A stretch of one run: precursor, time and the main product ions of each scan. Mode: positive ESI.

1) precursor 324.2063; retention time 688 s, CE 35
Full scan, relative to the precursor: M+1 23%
268.115 (100)

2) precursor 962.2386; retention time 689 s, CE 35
538.942 (66), 736.543 (100)

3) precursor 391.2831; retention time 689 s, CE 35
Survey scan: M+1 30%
121.045 (14), 148.933 (100), 150.081 (22), 166.810 (21), 213.805 (15), 220.963 (11), 260.755 (54), 278.908 (16), 279.899 (34), 309.120 (7), 374.093 (14)

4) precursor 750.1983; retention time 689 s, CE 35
703.730 (100), 708.807 (11), 731.708 (56)

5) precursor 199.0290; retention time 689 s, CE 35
71.024 (12), 83.004 (40), 95.975 (9), 96.856 (26), 98.010 (10), 99.056 (10), 99.882 (20), 106.851 (13), 110.128 (10), 111.030 (32), 122.092 (13), 126.899 (9), 127.976 (25), 134.891 (22), 139.131 (17), 157.841 (100), 162.942 (20), 180.953 (30)

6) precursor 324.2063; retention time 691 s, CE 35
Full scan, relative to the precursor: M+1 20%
268.154 (100)

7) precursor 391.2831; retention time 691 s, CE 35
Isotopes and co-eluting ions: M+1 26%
148.980 (31), 149.905 (42), 167.018 (69), 167.897 (21), 206.242 (12), 233.270 (5), 258.245 (8), 260.294 (28), 261.770 (27), 279.718 (100), 289.208 (10), 329.827 (6), 347.279 (19), 350.904 (5), 369.710 (7), 374.377 (13)

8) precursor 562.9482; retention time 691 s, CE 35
368.273 (5), 379.941 (30), 435.940 (17), 479.120 (11), 487.492 (15), 501.931 (11), 503.800 (44), 515.971 (16), 521.492 (23), 536.693 (69), 541.357 (100), 545.251 (51), 553.555 (27)

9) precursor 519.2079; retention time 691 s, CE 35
336.354 (24), 478.272 (16), 500.490 (75), 509.992 (61), 516.700 (100)

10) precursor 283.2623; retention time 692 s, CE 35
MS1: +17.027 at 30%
99.135 (6), 134.995 (8), 165.215 (7), 169.191 (7), 177.229 (8), 195.068 (5), 213.147 (13), 221.833 (4), 241.212 (43), 242.030 (18), 246.996 (23), 255.200 (15), 259.776 (5), 265.219 (100), 266.151 (4), 274.038 (5)

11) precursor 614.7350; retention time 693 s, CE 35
221.043 (18), 275.226 (13), 357.914 (100), 383.063 (36), 557.109 (50), 568.974 (88), 573.802 (59), 588.578 (53), 594.850 (27), 596.405 (91), 597.070 (66), 604.230 (19), 605.120 (95)

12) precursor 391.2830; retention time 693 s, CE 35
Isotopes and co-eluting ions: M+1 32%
149.014 (100), 150.072 (28), 166.883 (21), 167.823 (14), 220.165 (5), 260.967 (30), 261.874 (62), 269.076 (13), 279.110 (46), 279.966 (76), 293.886 (27), 312.097 (22), 346.067 (17), 350.657 (15), 353.070 (4), 360.236 (4), 374.172 (32), 383.034 (26)

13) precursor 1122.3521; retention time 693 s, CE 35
644.317 (5), 647.034 (4), 666.225 (6), 678.426 (3), 758.225 (9), 765.809 (7), 766.922 (3), 778.026 (30), 790.129 (12), 858.333 (6), 870.290 (7), 878.084 (53), 878.979 (12), 890.221 (25), 891.194 (4), 990.039 (100), 991.282 (30)

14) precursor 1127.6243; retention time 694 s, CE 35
672.206 (42), 1041.834 (100), 1077.337 (33), 1125.698 (37)

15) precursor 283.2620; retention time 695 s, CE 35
97.027 (11), 125.098 (4), 133.125 (3), 148.977 (4), 173.122 (4), 176.790 (9), 199.233 (3), 200.804 (5), 223.182 (3), 237.999 (14), 241.202 (51), 241.982 (20), 247.218 (28), 255.035 (13), 259.890 (4), 265.198 (100), 266.207 (5), 268.157 (3)

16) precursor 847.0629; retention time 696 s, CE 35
693.513 (32), 803.786 (4), 805.133 (9), 826.041 (22), 829.408 (100)

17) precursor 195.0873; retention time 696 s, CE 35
133.052 (8), 138.034 (100), 151.084 (4), 153.901 (6), 177.095 (12), 178.851 (3)

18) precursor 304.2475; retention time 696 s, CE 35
174.788 (4), 199.122 (15), 212.165 (9), 243.203 (6), 246.311 (3), 258.868 (19), 262.270 (12), 262.937 (100), 263.839 (14), 268.289 (12), 276.005 (7), 277.027 (6), 281.774 (9), 282.845 (11), 283.733 (3), 286.200 (48), 286.884 (37), 292.361 (9)

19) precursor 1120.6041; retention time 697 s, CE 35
738.549 (13), 770.138 (35), 790.298 (100), 1019.960 (14)

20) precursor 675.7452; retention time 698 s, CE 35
265.261 (14), 629.800 (32), 635.010 (99), 653.658 (100), 657.984 (24), 666.329 (30)

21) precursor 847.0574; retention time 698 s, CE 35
244.074 (34), 441.882 (6), 495.020 (33), 687.299 (58), 740.216 (100), 786.983 (22), 812.302 (57), 827.633 (39)

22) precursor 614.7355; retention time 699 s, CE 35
305.259 (17), 349.317 (73), 393.982 (35), 456.880 (17), 575.612 (66), 597.444 (100)

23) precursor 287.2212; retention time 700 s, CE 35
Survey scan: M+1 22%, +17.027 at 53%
136.989 (9), 145.009 (16), 175.094 (15), 177.212 (36), 185.213 (11), 199.019 (16), 203.211 (16), 223.780 (16), 227.140 (11), 231.018 (32), 241.280 (18), 241.910 (7), 245.813 (26), 252.010 (10), 258.184 (8), 269.074 (100), 269.698 (7), 278.330 (30)

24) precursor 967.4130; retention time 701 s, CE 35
930.735 (83), 948.427 (100)

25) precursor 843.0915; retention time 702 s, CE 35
564.498 (61), 776.864 (100)

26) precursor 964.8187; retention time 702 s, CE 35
611.660 (35), 633.016 (52), 715.139 (32), 931.388 (100)

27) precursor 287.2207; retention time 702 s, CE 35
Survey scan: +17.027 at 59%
124.868 (12), 141.186 (7), 150.849 (4), 160.993 (22), 175.130 (20), 199.195 (9), 205.099 (10), 216.104 (6), 217.237 (13), 241.273 (3), 245.141 (11), 246.079 (24), 246.985 (5), 260.119 (9), 266.988 (10), 269.333 (100), 277.795 (5)

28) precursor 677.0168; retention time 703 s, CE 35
635.757 (8), 658.492 (100)

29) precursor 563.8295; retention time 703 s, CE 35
546.170 (100)

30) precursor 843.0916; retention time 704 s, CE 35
692.536 (11), 717.721 (26), 796.811 (9), 814.196 (15), 823.306 (32), 825.276 (100)

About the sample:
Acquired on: LTQ-FT (Thermo Fisher Scientific)
Sample: blank injection
Project: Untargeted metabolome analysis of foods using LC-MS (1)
